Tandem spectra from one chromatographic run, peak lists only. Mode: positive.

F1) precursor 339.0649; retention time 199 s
peak_mz = 339.0642, 274.0802, 273.0840, 223.0351, 218.0039, 205.0179, 201.0344, 197.9999, 187.0081, 183.9843, 173.0343, 157.0536, 157.0239, 156.0520, 155.0439, 154.0361, 148.9865, 148.0252, 140.0205, 130.9747, 126.0383, 120.0169
rel. int. = 72, 6, 25, 7, 9, 13, 22, 9, 7, 16, 10, 7, 33, 100, 85, 90, 20, 18, 14, 12, 9, 20

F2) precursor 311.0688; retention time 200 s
peak_mz = 311.0682, 245.0864, 230.0621, 218.0045, 173.0357, 157.0557, 156.0525, 155.9870, 155.0441, 154.0366, 141.0269, 127.0227, 108.0144, 92.0172
rel. int. = 16, 13, 5, 9, 11, 5, 100, 37, 7, 12, 5, 4, 40, 14

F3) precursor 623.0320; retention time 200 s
peak_mz = 623.0312, 558.0141, 541.0067, 540.0038, 477.9845, 475.9896, 457.9771, 455.9810, 415.9656, 413.9709, 393.9626, 373.9559, 353.9469, 351.9502, 331.9434, 329.9473, 311.9356, 311.0691, 290.9142, 289.9302, 287.9348, 269.9231
rel. int. = 84, 33, 10, 100, 41, 25, 6, 21, 14, 14, 24, 5, 6, 9, 15, 5, 4, 23, 5, 7, 5, 4

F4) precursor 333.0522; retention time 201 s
peak_mz = 333.0505, 324.0671, 311.0673, 239.9847, 230.0253, 194.0022, 177.0273, 156.0520, 155.9868, 150.9790, 148.9900, 139.9899, 108.0140, 92.0174
rel. int. = 100, 2, 4, 3, 3, 2, 6, 8, 4, 3, 2, 2, 10, 7

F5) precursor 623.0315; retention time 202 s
peak_mz = 623.0310, 558.0142, 541.0060, 540.0037, 477.9848, 475.9888, 457.9778, 455.9820, 415.9651, 413.9702, 395.9586, 393.9635, 353.9464, 351.9497, 333.9395, 331.9429, 329.9484, 312.0715, 311.0681, 289.9298, 287.9344, 269.9225
rel. int. = 92, 31, 9, 100, 37, 22, 6, 20, 12, 15, 5, 23, 5, 8, 4, 11, 5, 4, 28, 7, 4, 4

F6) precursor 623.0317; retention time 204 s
peak_mz = 623.0319, 558.0146, 541.0053, 540.0031, 477.9841, 475.9889, 457.9783, 455.9818, 415.9645, 413.9707, 393.9628, 353.9457, 351.9510, 333.9400, 331.9431, 329.9471, 311.0691, 291.9251, 290.9161, 289.9309, 287.9348, 269.9220
rel. int. = 94, 35, 11, 100, 38, 25, 7, 20, 15, 14, 20, 5, 10, 4, 11, 4, 15, 4, 4, 7, 6, 4

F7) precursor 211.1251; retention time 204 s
peak_mz = 211.1243, 209.1112, 197.1129, 194.0959, 183.1279, 166.0986, 155.1305, 155.0585, 154.0490, 153.0422, 138.1015, 137.0496, 127.0622, 122.9948, 114.0622, 111.9987, 110.0293, 104.9826, 98.0281, 92.9871, 86.0630, 70.0293
rel. int. = 89, 13, 7, 10, 57, 12, 16, 15, 81, 10, 94, 11, 8, 23, 56, 10, 13, 10, 100, 10, 30, 81

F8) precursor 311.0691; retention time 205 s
peak_mz = 311.0683, 245.0868, 230.0618, 218.0045, 173.0358, 157.0549, 156.0525, 155.9870, 155.0441, 154.0366, 141.0271, 127.0224, 109.0174, 108.0144, 92.0174
rel. int. = 10, 10, 5, 7, 13, 6, 100, 32, 7, 14, 6, 5, 3, 46, 19

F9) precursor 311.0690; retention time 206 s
peak_mz = 311.0687, 245.0859, 230.0625, 218.0036, 173.0361, 157.0554, 157.0233, 156.0525, 155.9870, 155.0433, 154.0367, 141.0267, 127.0221, 110.0302, 109.0185, 108.0143, 92.0166
rel. int. = 9, 8, 4, 6, 10, 6, 3, 100, 34, 8, 13, 5, 5, 3, 4, 44, 17

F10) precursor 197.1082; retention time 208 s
peak_mz = 197.1075, 169.1104, 155.0512, 154.0490, 153.0429, 152.0826, 150.9432, 148.9878, 142.9307, 141.1125, 137.0443, 132.9324, 124.9919, 124.0836, 120.9780, 116.9564, 111.9974, 100.0454, 98.9434, 98.0292, 72.0457, 70.0291
rel. int. = 30, 22, 8, 100, 14, 7, 11, 6, 5, 8, 4, 9, 14, 40, 4, 7, 8, 7, 12, 40, 11, 44

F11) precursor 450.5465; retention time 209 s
peak_mz = 223.0304, 206.0209, 205.0193, 188.0088, 187.0074, 168.9941, 166.9995, 148.9871, 130.9745, 129.0748, 112.9600
rel. int. = 41, 11, 87, 14, 87, 10, 56, 71, 100, 11, 24

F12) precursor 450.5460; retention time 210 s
peak_mz = 415.9668, 223.0318, 211.9913, 205.0182, 187.0061, 175.0043, 167.0007, 166.9547, 150.9851, 148.9867, 136.0513, 130.9748, 129.0736, 112.9631, 112.0551, 98.9425
rel. int. = 10, 37, 8, 100, 74, 10, 19, 10, 20, 62, 12, 64, 13, 20, 12, 10

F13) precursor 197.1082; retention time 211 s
peak_mz = 197.1091, 180.0792, 169.1094, 155.0527, 154.0493, 153.0407, 150.9445, 149.0815, 141.1140, 137.0447, 132.9306, 124.9914, 124.0845, 111.9983, 110.0424, 100.0458, 98.9422, 98.0280, 92.9869, 91.0224, 72.0451, 70.0293
rel. int. = 29, 12, 23, 6, 100, 17, 9, 6, 15, 10, 7, 8, 52, 10, 5, 8, 9, 44, 8, 7, 11, 40

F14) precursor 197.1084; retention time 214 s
peak_mz = 197.1087, 180.0804, 169.1112, 155.0563, 154.0491, 153.0423, 150.9431, 141.1110, 137.0451, 132.9308, 126.0510, 124.9927, 124.0845, 111.9961, 110.0409, 106.9790, 100.0441, 98.9444, 98.0275, 92.9872, 72.0441, 70.0296
rel. int. = 28, 5, 20, 5, 100, 20, 7, 12, 9, 6, 5, 5, 48, 6, 4, 5, 9, 9, 43, 4, 15, 38

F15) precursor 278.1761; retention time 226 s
peak_mz = 278.1761, 234.1183, 233.1151, 219.0938, 218.0903, 217.0829, 206.0849, 205.0812, 204.0729, 203.0657, 193.0797, 192.0703, 191.0647, 179.0632, 178.0556, 155.0610, 141.0441, 129.0425, 117.0412, 115.0252, 105.0395, 91.0218
rel. int. = 38, 10, 83, 9, 70, 12, 7, 54, 33, 31, 16, 24, 100, 37, 30, 39, 8, 21, 61, 12, 52, 41

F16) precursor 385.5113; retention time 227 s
peak_mz = 337.0536, 321.0357, 319.0392, 303.1120, 301.0287, 262.0554, 215.0840, 214.0791, 204.0236, 201.1038, 200.0977, 199.0852, 198.0834, 197.1126, 186.0109, 176.9818, 171.0422, 167.0019, 148.9876, 130.9749
rel. int. = 6, 7, 7, 7, 6, 9, 10, 76, 26, 6, 36, 26, 100, 6, 8, 7, 5, 6, 17, 16

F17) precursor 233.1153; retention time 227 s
peak_mz = 233.1149, 219.0937, 218.0900, 217.0826, 216.0748, 205.0808, 204.0734, 203.0658, 202.0584, 192.0710, 191.0648, 190.0561, 189.0489, 179.0634, 178.0557, 155.0611, 141.0440, 129.0426, 117.0409, 115.0251, 105.0391, 91.0217
rel. int. = 52, 9, 100, 43, 10, 51, 68, 97, 17, 23, 84, 16, 8, 10, 30, 27, 15, 17, 26, 17, 29, 45

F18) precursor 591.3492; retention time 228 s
peak_mz = 279.1799, 278.1758, 234.1178, 233.1151, 117.0410
rel. int. = 25, 100, 3, 20, 3

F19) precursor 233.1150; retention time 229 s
peak_mz = 233.1150, 219.0933, 218.0903, 217.0824, 215.0661, 205.0811, 204.0725, 203.0655, 202.0580, 192.0712, 191.0644, 190.0564, 179.0611, 178.0547, 155.0612, 153.0454, 141.0444, 129.0427, 117.0407, 115.0246, 105.0396, 91.0220
rel. int. = 49, 10, 100, 43, 9, 47, 58, 96, 19, 25, 78, 17, 12, 36, 25, 12, 10, 19, 30, 15, 28, 44

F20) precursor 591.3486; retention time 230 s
peak_mz = 279.1791, 278.1765, 234.1189, 233.1146
rel. int. = 25, 100, 4, 24

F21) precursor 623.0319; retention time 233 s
peak_mz = 623.0309, 558.0149, 541.0059, 540.0035, 477.9848, 475.9893, 457.9777, 455.9836, 415.9655, 413.9701, 395.9594, 393.9629, 373.9551, 353.9463, 351.9512, 331.9425, 329.9471, 311.9351, 290.9139, 289.9294, 287.9344, 269.9221
rel. int. = 79, 31, 9, 100, 36, 23, 6, 19, 13, 15, 6, 24, 4, 5, 9, 13, 4, 4, 5, 8, 4, 5

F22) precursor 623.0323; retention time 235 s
peak_mz = 623.0316, 558.0143, 541.0069, 540.0038, 477.9851, 475.9899, 457.9773, 455.9817, 415.9652, 413.9696, 395.9597, 393.9628, 353.9455, 351.9504, 333.9388, 331.9436, 329.9481, 311.9355, 290.9140, 289.9299, 287.9342, 269.9224
rel. int. = 82, 32, 10, 100, 38, 25, 7, 21, 14, 16, 5, 26, 5, 10, 5, 14, 6, 5, 6, 8, 5, 6

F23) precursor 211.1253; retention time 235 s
peak_mz = 211.1250, 209.1091, 197.1088, 194.0974, 183.1274, 166.1020, 155.1307, 155.0550, 154.0486, 153.0410, 139.1039, 138.1015, 134.9957, 130.9748, 127.0560, 114.0637, 111.9956, 98.0285, 92.9872, 86.0629, 72.0088, 70.0293
rel. int. = 100, 7, 9, 8, 39, 9, 14, 10, 98, 23, 7, 76, 7, 10, 7, 40, 9, 93, 10, 28, 6, 93

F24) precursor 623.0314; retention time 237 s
peak_mz = 623.0315, 558.0139, 541.0059, 540.0033, 477.9850, 475.9886, 457.9799, 455.9819, 415.9663, 413.9688, 395.9578, 393.9629, 373.9552, 353.9458, 352.9346, 351.9507, 331.9425, 291.9264, 290.9137, 289.9295, 287.9343, 269.9220
rel. int. = 85, 33, 10, 100, 39, 26, 6, 23, 14, 16, 5, 25, 5, 5, 4, 11, 16, 5, 6, 8, 5, 5

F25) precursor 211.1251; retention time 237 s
peak_mz = 211.1243, 194.0967, 183.1272, 166.9987, 166.0985, 155.1309, 154.0493, 153.0417, 140.1172, 139.1047, 138.1020, 130.9737, 127.0602, 125.0439, 122.9966, 114.0622, 111.9983, 98.0288, 92.9902, 86.0628, 72.0079, 70.0295
rel. int. = 72, 9, 42, 5, 7, 11, 100, 18, 6, 5, 83, 10, 8, 8, 15, 38, 8, 61, 7, 15, 8, 52

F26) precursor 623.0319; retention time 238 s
peak_mz = 623.0309, 558.0140, 541.0054, 540.0035, 478.9825, 477.9849, 475.9888, 457.9781, 455.9821, 415.9654, 413.9706, 395.9599, 393.9630, 373.9547, 353.9451, 351.9510, 333.9377, 331.9432, 291.9259, 290.9142, 289.9298, 269.9225
rel. int. = 87, 32, 9, 100, 4, 40, 22, 6, 20, 14, 17, 4, 24, 5, 6, 11, 4, 13, 4, 4, 7, 5

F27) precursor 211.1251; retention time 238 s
peak_mz = 211.1241, 194.0948, 183.1270, 166.1002, 155.1301, 155.0567, 154.0492, 153.0394, 138.1017, 137.0433, 134.9965, 130.9745, 126.0520, 122.9941, 114.0617, 110.0322, 98.0291, 92.9887, 86.0634, 80.0151, 72.0073, 70.0296
rel. int. = 85, 10, 31, 5, 11, 7, 100, 15, 59, 6, 8, 8, 8, 16, 39, 7, 85, 8, 23, 5, 18, 59

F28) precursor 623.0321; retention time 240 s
peak_mz = 623.0314, 558.0146, 541.0076, 540.0038, 477.9848, 475.9893, 457.9780, 455.9820, 415.9656, 413.9700, 395.9588, 393.9629, 373.9565, 353.9459, 351.9509, 331.9440, 329.9475, 291.9250, 290.9135, 289.9304, 287.9340, 269.9221
rel. int. = 82, 33, 9, 100, 38, 25, 7, 21, 14, 15, 5, 25, 4, 6, 11, 14, 4, 5, 5, 8, 5, 5

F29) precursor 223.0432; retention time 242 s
peak_mz = 214.9659, 210.9890, 209.9930, 208.9928, 208.0126, 207.0128, 196.9538, 194.9770, 192.9774, 191.9803, 190.9805, 169.0120, 164.9606, 150.9988, 132.9866, 130.9742, 73.0114
rel. int. = 5, 9, 13, 100, 6, 78, 8, 4, 6, 10, 65, 11, 3, 8, 4, 3, 5

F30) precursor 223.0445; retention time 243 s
peak_mz = 210.9888, 209.9930, 208.9921, 208.0126, 207.0127, 196.9537, 192.9799, 191.9801, 190.9796, 169.0113, 152.9785, 148.9882, 130.9755, 118.9734, 73.0119
rel. int. = 7, 12, 100, 4, 67, 10, 7, 6, 69, 15, 3, 4, 4, 3, 4

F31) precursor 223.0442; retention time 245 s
peak_mz = 214.9636, 210.9905, 210.1040, 209.9926, 208.9920, 208.0113, 207.0132, 198.9719, 196.9540, 195.0821, 194.9781, 190.9801, 180.9560, 169.0128, 167.0011, 164.9616, 150.9985, 148.9886, 132.9879, 130.9745, 112.9632, 98.9432
rel. int. = 6, 9, 5, 12, 100, 5, 67, 4, 5, 7, 5, 63, 4, 12, 4, 6, 4, 9, 5, 16, 4, 5

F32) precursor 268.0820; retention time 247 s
peak_mz = 268.0813, 213.0894, 212.0882, 185.0943, 184.0907, 182.0755, 176.9860, 167.0003, 152.0328, 148.9865, 130.9730, 118.9725, 114.0588, 112.9631
rel. int. = 100, 6, 52, 10, 73, 5, 4, 11, 6, 28, 26, 5, 4, 9

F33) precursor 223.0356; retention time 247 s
peak_mz = 209.9912, 208.9921, 207.0138, 196.9579, 195.0801, 190.9810, 177.0711, 169.0099, 167.0021, 162.9489, 150.9987, 148.9884, 140.0127, 132.9869, 112.9607, 98.9456, 91.0247
rel. int. = 10, 100, 81, 8, 20, 42, 12, 11, 8, 7, 8, 35, 8, 7, 18, 21, 8

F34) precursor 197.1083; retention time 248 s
peak_mz = 197.1075, 180.0803, 169.1105, 155.0560, 154.0490, 153.0427, 149.0800, 141.1137, 137.0449, 132.9321, 127.0583, 126.0511, 126.0133, 124.0838, 116.9561, 106.9764, 100.0451, 98.9431, 98.0287, 72.0457, 70.0294, 68.0141
rel. int. = 30, 9, 24, 5, 100, 22, 4, 10, 8, 4, 7, 5, 4, 37, 4, 7, 10, 7, 53, 7, 39, 5

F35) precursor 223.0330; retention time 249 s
peak_mz = 214.9679, 210.1081, 209.9923, 208.9918, 208.0151, 207.0134, 194.9819, 190.9807, 184.0890, 169.0109, 167.0004, 130.9750, 116.9557, 112.9629, 107.0572, 107.0200, 98.9438, 91.0212
rel. int. = 11, 15, 16, 100, 24, 63, 11, 74, 25, 13, 19, 27, 11, 13, 12, 11, 22, 14

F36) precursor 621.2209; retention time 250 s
peak_mz = 558.0148, 540.0032, 477.9847, 475.9893, 455.9827, 393.9626, 323.0971, 322.0937
rel. int. = 6, 17, 6, 4, 3, 4, 22, 100

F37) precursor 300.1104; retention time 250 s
peak_mz = 286.0937, 269.0852, 268.0821, 212.0882, 184.0908
rel. int. = 6, 13, 100, 16, 9

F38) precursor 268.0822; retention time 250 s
peak_mz = 268.0822, 213.0915, 212.0881, 185.0936, 184.0908, 156.0566
rel. int. = 100, 8, 60, 9, 89, 4

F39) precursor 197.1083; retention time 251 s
peak_mz = 197.1076, 184.0902, 180.0799, 169.1106, 155.0519, 154.0491, 153.0399, 152.0839, 150.9437, 148.9872, 141.1137, 137.0430, 136.9919, 127.0585, 125.0854, 124.9884, 124.0841, 100.0428, 98.9440, 98.0288, 72.0456, 70.0296
rel. int. = 30, 23, 6, 16, 6, 100, 15, 7, 9, 6, 8, 6, 6, 5, 6, 5, 34, 10, 5, 51, 12, 39

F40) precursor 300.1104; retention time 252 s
peak_mz = 286.0940, 269.0853, 268.0822, 212.0883, 184.0911
rel. int. = 7, 13, 100, 15, 9

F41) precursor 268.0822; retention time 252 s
peak_mz = 268.0822, 240.0864, 213.0918, 212.0883, 211.1242, 196.0919, 185.0936, 184.0905, 176.9894, 156.0578, 148.9866, 130.9749
rel. int. = 100, 4, 8, 64, 3, 3, 11, 75, 3, 5, 5, 9

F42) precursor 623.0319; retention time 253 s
peak_mz = 623.0309, 558.0146, 541.0061, 540.0037, 477.9850, 475.9890, 455.9825, 415.9653, 413.9695, 393.9632, 351.9513, 331.9430, 323.0969, 322.0936
rel. int. = 33, 12, 4, 37, 14, 9, 8, 5, 6, 9, 4, 5, 16, 100

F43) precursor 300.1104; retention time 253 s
peak_mz = 286.0937, 269.0854, 268.0820, 212.0885, 184.0907
rel. int. = 6, 12, 100, 16, 8

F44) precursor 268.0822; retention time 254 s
peak_mz = 268.0821, 213.0913, 212.0877, 196.0910, 185.0930, 184.0907, 168.0556, 156.0569, 148.9874, 130.9756
rel. int. = 93, 8, 79, 4, 11, 100, 3, 4, 8, 4

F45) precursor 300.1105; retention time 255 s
peak_mz = 286.0941, 269.0851, 268.0823, 212.0888, 184.0913
rel. int. = 7, 15, 100, 16, 10

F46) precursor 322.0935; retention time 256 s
peak_mz = 322.0928, 232.9528, 228.9479, 223.0309, 211.1245, 205.0159, 185.0149, 167.0013, 154.9160, 148.9866, 130.9742, 116.9572, 111.9977
rel. int. = 100, 4, 3, 5, 6, 3, 3, 6, 3, 13, 12, 3, 5

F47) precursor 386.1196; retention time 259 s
peak_mz = 386.1186, 320.1386, 311.0667, 305.1201, 293.0551, 232.1026, 231.1064, 230.0965, 229.0913, 216.0762, 215.0743, 202.0752, 195.0126, 191.0092, 166.9993, 155.9859, 148.9864, 130.9740, 108.0140, 106.0336
rel. int. = 49, 5, 6, 3, 4, 5, 40, 41, 100, 5, 13, 6, 4, 4, 4, 6, 8, 20, 8, 5

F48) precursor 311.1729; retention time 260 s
peak_mz = 237.0975, 209.0976, 205.0186, 191.0858, 187.0058, 181.0990, 181.0287, 163.0868, 156.0523, 155.9868, 153.0311, 135.0184, 130.9739, 111.0495, 111.0142, 83.0158
rel. int. = 6, 100, 5, 13, 3, 7, 9, 5, 6, 3, 19, 5, 5, 3, 12, 5

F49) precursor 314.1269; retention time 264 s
peak_mz = 286.0939, 269.0856, 268.0821, 212.0882, 184.0909
rel. int. = 5, 13, 100, 11, 5

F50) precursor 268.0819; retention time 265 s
peak_mz = 268.0819, 213.0913, 212.0881, 196.0921, 185.0939, 184.0907, 156.0566
rel. int. = 100, 6, 56, 3, 8, 71, 3

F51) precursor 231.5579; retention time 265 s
peak_mz = 213.0886, 212.0853, 198.0126, 184.0921, 181.0756, 167.0013, 164.9618, 149.0128, 148.9883, 146.9486, 134.9964, 130.9746, 112.9609, 100.9589, 72.9019
rel. int. = 21, 100, 15, 54, 33, 17, 17, 15, 63, 17, 15, 71, 21, 17, 21

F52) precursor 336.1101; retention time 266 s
peak_mz = 336.1101, 334.0855, 317.0778, 316.0742, 309.0798, 308.0774, 299.0667, 298.0627, 294.0889, 286.0923, 281.0546, 280.0504, 277.0805, 276.0762, 270.0878, 269.0856, 268.0823, 258.0645, 240.0533, 213.0915, 212.0883, 184.0909
rel. int. = 100, 3, 2, 2, 1, 8, 1, 1, 1, 1, 1, 1, 1, 1, 1, 7, 13, 1, 1, 1, 2, 2

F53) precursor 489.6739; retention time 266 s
peak_mz = 489.6731, 388.0988, 343.1100, 342.1071, 334.1029, 333.1018, 329.0942, 328.0909, 319.0859, 314.0744, 268.0826
rel. int. = 10, 3, 11, 100, 4, 36, 4, 35, 10, 13, 12

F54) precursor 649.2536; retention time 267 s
peak_mz = 489.6732, 342.1071, 338.1164, 337.1134, 336.1107, 333.1017
rel. int. = 4, 12, 4, 33, 100, 6

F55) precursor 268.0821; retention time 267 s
peak_mz = 268.0821, 213.0919, 212.0882, 196.0923, 185.0942, 184.0908, 156.0570
rel. int. = 100, 6, 64, 3, 11, 92, 3

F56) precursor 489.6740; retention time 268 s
peak_mz = 489.6729, 343.1097, 342.1070, 334.1028, 333.1020, 329.0938, 328.0910, 319.0856, 314.0747, 268.0823
rel. int. = 8, 11, 100, 3, 31, 4, 34, 8, 13, 12

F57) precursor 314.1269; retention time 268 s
peak_mz = 286.0941, 269.0855, 268.0824, 212.0882, 184.0908
rel. int. = 5, 16, 100, 16, 8

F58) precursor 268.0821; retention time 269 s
peak_mz = 268.0821, 213.0914, 212.0881, 196.0920, 185.0939, 184.0908, 156.0569
rel. int. = 100, 6, 61, 3, 10, 82, 3

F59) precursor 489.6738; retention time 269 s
peak_mz = 489.6730, 388.0990, 343.1096, 342.1069, 334.1027, 333.1017, 329.0935, 328.0907, 319.0858, 314.0744, 268.0823
rel. int. = 11, 3, 11, 100, 4, 35, 4, 34, 9, 13, 12

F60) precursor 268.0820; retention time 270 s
peak_mz = 268.0820, 213.0910, 212.0881, 196.0912, 185.0937, 184.0908, 156.0565
rel. int. = 100, 6, 62, 3, 10, 94, 4

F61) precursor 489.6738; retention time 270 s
peak_mz = 489.6729, 388.0991, 343.1097, 342.1069, 334.1036, 333.1022, 329.0932, 328.0909, 319.0861, 314.0745, 268.0824
rel. int. = 7, 4, 12, 100, 4, 30, 5, 38, 9, 18, 15

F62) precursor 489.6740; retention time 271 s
peak_mz = 489.6718, 416.0934, 398.0843, 388.1046, 344.1026, 343.1106, 342.1065, 334.1015, 333.1016, 328.0912, 319.0850, 314.0750, 268.0832
rel. int. = 7, 12, 10, 4, 4, 10, 100, 4, 26, 46, 7, 16, 13

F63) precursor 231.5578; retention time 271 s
peak_mz = 212.0881, 184.0911, 181.0739, 169.0735, 167.0001, 160.0313, 155.0058, 148.9874, 134.9957, 130.9739, 112.9611, 98.9427
rel. int. = 35, 21, 100, 22, 38, 20, 25, 46, 39, 88, 21, 24

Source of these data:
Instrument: impact HD
Study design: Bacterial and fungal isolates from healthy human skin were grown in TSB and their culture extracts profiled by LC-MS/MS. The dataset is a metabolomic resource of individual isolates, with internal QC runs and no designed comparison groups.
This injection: run type: pooled QC
Dataset: Human Skin Microbiome Isolates
Keywords: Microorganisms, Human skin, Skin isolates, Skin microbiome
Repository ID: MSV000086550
